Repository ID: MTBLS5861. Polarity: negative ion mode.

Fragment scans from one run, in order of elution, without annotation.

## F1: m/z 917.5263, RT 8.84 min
large [above 20% of base peak]: [290.089 917.531]
small [below 20%]: [87.008 291.092 581.185 888.645 889.649 895.490 908.476 908.978]

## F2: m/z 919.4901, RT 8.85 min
large [above 20% of base peak]: [290.088 919.489]
small [below 20%]: [87.008 142.050 291.092 292.093 581.184 890.653 909.982 917.983]

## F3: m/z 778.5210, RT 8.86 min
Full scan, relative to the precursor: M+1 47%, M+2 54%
large [above 20% of base peak]: [778.529]
small [below 20%]: [96.960 695.467]

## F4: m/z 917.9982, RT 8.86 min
large [above 20% of base peak]: [290.089 917.985]
small [below 20%]: [87.008 142.051 291.092 581.186 888.645 889.647 908.479 908.977]

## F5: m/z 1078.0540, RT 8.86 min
large [above 20% of base peak]: [290.089 291.092 931.498 931.999 932.501 1078.049]
small [below 20%]: [292.094 581.185 933.002 1068.542]

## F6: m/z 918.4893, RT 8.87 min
large [above 20% of base peak]: [290.089 918.486]
small [below 20%]: [87.008 142.050 291.091 581.185 888.645 889.649 908.980 909.482]

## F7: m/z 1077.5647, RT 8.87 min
large [above 20% of base peak]: [290.089 291.092 931.497 932.000 932.501]
small [below 20%]: [581.185 582.188 933.003 1068.041 1068.543]

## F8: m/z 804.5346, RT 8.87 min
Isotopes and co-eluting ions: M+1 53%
large [above 20% of base peak]: [804.533]
small [below 20%]: [241.012 255.233 283.264 391.227 417.242 553.279 717.509 719.469 720.470]

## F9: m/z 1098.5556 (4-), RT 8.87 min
large [above 20% of base peak]: [290.088 332.099 1098.553]
small [below 20%]: [272.078 291.092 623.195 931.497 931.999 932.501 953.004]

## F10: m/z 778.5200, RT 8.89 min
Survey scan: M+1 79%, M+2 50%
large [above 20% of base peak]: [778.518]
small [below 20%]: [695.468]

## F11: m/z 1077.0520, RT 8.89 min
large [above 20% of base peak]: [290.089 291.092 931.498 931.999 932.501 1077.047]
small [below 20%]: [290.117 581.185 933.003 1068.543]

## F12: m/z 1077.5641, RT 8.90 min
large [above 20% of base peak]: [290.089 291.091 931.498 932.000 932.502]
small [below 20%]: [292.093 581.185 582.188 933.003 1068.545]

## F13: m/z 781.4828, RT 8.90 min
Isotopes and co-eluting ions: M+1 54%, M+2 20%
large [above 20% of base peak]: [781.472]
small [below 20%]: [96.960 525.239 553.268 695.468 696.472]

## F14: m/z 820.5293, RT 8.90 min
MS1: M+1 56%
large [above 20% of base peak]: [820.528]
small [below 20%]: [281.249 282.252 283.245 327.233 329.250]

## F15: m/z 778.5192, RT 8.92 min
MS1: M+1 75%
large [above 20% of base peak]: [778.518]
small [below 20%]: [525.239 553.271]

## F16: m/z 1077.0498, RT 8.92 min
large [above 20% of base peak]: [290.089 291.092 931.498 932.000 932.501 1077.046]
small [below 20%]: [581.185 933.002 1068.042 1068.544]

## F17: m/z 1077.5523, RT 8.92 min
large [above 20% of base peak]: [290.089 931.498 931.999 932.501 1077.548]
small [below 20%]: [291.092 581.185 582.188 933.003 1068.543]

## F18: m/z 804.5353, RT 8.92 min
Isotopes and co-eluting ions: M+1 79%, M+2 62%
large [above 20% of base peak]: [719.468 804.534]
small [below 20%]: [152.995 255.233 391.226 392.230 409.237 463.227 720.472 721.476]

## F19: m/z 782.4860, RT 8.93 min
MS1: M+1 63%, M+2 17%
large [above 20% of base peak]: [782.476]
small [below 20%]: [96.960 525.239 553.270 554.273 695.470]

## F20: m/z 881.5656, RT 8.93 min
large [above 20% of base peak]: [241.012 391.226 553.280 881.564]
small [below 20%]: [223.001 255.233 283.243 327.233 554.284 795.499]

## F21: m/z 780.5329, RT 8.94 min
large [above 20% of base peak]: [780.532]
small [below 20%]: [96.960 391.226 525.239 553.272 695.467]

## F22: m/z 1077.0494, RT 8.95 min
large [above 20% of base peak]: [290.088 931.498 932.000 1077.046]
small [below 20%]: [291.091 581.185 582.188 932.502 933.005 933.507]

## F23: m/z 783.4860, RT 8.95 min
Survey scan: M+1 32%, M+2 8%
large [above 20% of base peak]: [783.484]
small [below 20%]: [96.960 525.239 526.241 554.273 695.467]

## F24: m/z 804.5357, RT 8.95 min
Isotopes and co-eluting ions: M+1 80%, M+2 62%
large [above 20% of base peak]: [804.534]
small [below 20%]: [152.995 255.233 391.226 392.229 409.237 463.226 719.468 720.472 721.476]

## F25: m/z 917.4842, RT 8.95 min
large [above 20% of base peak]: [290.088 917.482]
small [below 20%]: [87.009 291.092 581.185 582.190 747.497 888.643 890.659 909.480]

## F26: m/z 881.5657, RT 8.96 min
large [above 20% of base peak]: [241.012 255.233 327.233 331.265 391.226 467.258 485.268 553.280 795.500 796.503]

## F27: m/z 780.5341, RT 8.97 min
large [above 20% of base peak]: [780.533]
small [below 20%]: [96.960 255.232 391.227 409.235 525.239 553.270 695.468 696.474]

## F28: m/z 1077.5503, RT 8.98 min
large [above 20% of base peak]: [290.088 581.185 1077.547]
small [below 20%]: [291.091 582.188 931.498 931.999 932.503 933.007 933.507]

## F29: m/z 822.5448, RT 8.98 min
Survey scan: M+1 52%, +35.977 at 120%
large [above 20% of base peak]: [822.543]
small [below 20%]: [821.531 822.660 822.692 822.727 822.761 822.790 822.826]

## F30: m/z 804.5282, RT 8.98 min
large [above 20% of base peak]: [804.534]
small [below 20%]: [152.995 255.234 391.226 392.230 409.237 463.228 719.468 720.472 721.475]
